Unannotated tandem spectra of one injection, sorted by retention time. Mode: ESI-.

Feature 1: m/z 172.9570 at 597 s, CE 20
strong (>30%): 154.9464
medium (5-30%): 172.9571

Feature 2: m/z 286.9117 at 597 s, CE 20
strong (>30%): 232.9243

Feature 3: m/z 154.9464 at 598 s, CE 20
strong (>30%): 154.9464
weak (<5%): 136.9356

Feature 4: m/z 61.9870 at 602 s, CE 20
strong (>30%): 61.9872 61.9952

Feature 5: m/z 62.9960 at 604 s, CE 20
strong (>30%): 62.9961
weak (<5%): 62.0815

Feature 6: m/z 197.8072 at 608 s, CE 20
strong (>30%): 73.9012 96.1048 129.9626 141.0435 157.0519 169.9110 171.0670

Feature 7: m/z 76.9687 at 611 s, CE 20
strong (>30%): 76.9688
weak (<5%): 59.9661

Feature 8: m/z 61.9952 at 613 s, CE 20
strong (>30%): 61.9871 61.9952

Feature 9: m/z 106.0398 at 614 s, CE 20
strong (>30%): 106.0399
medium (5-30%): 64.0181 65.0133
weak (<5%): 53.0275 77.0759 79.0290 84.0871 86.9077 88.8726

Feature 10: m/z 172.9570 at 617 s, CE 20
strong (>30%): 154.9464
medium (5-30%): 172.9571

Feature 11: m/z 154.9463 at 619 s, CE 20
strong (>30%): 154.9465
weak (<5%): 136.9359

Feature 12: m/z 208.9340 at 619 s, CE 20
strong (>30%): 55.1503 57.1518 59.7890 64.8737 67.5161 77.1727 85.5247 85.5579 88.2791 102.0447 123.8986 128.5073 135.9559 153.4163 156.6269 170.2515 176.7113 181.3514 185.4946

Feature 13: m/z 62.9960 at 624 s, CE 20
strong (>30%): 62.9961
weak (<5%): 62.0793

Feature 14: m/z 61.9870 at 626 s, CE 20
strong (>30%): 61.9871 61.9952

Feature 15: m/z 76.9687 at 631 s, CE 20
strong (>30%): 76.9688
weak (<5%): 59.9661

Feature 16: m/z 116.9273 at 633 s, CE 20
strong (>30%): 116.9274
medium (5-30%): 99.9246
weak (<5%): 73.0283

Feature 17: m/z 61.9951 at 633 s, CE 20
strong (>30%): 61.9871 61.9952

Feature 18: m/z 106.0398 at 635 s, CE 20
strong (>30%): 106.0398
medium (5-30%): 64.0180 65.0133
weak (<5%): 79.0288 95.0392

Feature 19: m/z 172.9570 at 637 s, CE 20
strong (>30%): 154.9464
medium (5-30%): 172.9571

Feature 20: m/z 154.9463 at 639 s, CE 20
strong (>30%): 154.9464
weak (<5%): 136.9359

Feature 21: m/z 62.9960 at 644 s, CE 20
strong (>30%): 62.9961

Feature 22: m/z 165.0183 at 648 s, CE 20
strong (>30%): 121.0283
medium (5-30%): 165.0186

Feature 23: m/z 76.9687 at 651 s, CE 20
strong (>30%): 76.9688
weak (<5%): 59.9660

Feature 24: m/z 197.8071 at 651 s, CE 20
strong (>30%): 63.9020 72.0006 91.9650 109.0246 123.9054 123.9721 157.0508 171.0671 179.8916

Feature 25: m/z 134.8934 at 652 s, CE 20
strong (>30%): 134.8936
weak (<5%): 95.0657 123.9052 123.9504 126.1139 133.0190

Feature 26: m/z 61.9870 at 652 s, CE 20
strong (>30%): 61.9871 61.9952
weak (<5%): 60.9918

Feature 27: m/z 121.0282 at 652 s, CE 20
strong (>30%): 121.0283
medium (5-30%): 86.1056 89.0347 93.0331 94.9443

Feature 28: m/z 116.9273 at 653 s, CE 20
strong (>30%): 116.9274
medium (5-30%): 99.9246

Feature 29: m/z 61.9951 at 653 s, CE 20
strong (>30%): 61.9871 61.9952
weak (<5%): 60.9919

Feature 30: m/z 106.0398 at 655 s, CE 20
strong (>30%): 106.0399
medium (5-30%): 64.0180 65.0133
weak (<5%): 55.0734 62.0188 62.0409

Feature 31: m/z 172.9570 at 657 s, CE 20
strong (>30%): 154.9464
medium (5-30%): 172.9571

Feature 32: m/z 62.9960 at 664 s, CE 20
strong (>30%): 62.9961
weak (<5%): 60.9920

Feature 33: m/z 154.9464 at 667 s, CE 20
strong (>30%): 154.9464
weak (<5%): 155.0350

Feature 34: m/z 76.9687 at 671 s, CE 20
strong (>30%): 76.9688
weak (<5%): 59.9661

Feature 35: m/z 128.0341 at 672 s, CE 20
strong (>30%): 128.0342
weak (<5%): 62.9041 82.0286 110.0734

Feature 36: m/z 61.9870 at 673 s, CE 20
strong (>30%): 61.9871 61.9952
weak (<5%): 60.9919

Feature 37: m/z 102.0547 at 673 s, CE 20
strong (>30%): 102.0549
weak (<5%): 56.7484

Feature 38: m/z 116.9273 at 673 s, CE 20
strong (>30%): 116.9273
medium (5-30%): 99.9245

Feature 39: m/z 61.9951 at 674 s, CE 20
strong (>30%): 61.9871 61.9952
weak (<5%): 60.9919

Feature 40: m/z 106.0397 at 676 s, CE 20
strong (>30%): 106.0399
medium (5-30%): 64.0181 65.0133
weak (<5%): 79.0288

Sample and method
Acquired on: Q Exactive
Preparation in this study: Cells on glass fiber filters extracted with 40:40:20 methanol:acetonitrile:water with 0.01% formic acid, dried, reconstituted in water; HILIC (SeQuant ZIC-pHILIC) LC-MS on Q Exactive HF-X, polarity switching, 60-900 m/z.
Method: HILIC negative mode
Run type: pooled QC
Run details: chromatography: HILIC; SeQuant ZIC- pHILIC (150 x 2.1mm,5um); material: Bacterial cells
Dataset: Homarine catabolism: Ruegeria pomeroyi DSS-3 comparative metabolomics under homarine and glucose supported growth
Repository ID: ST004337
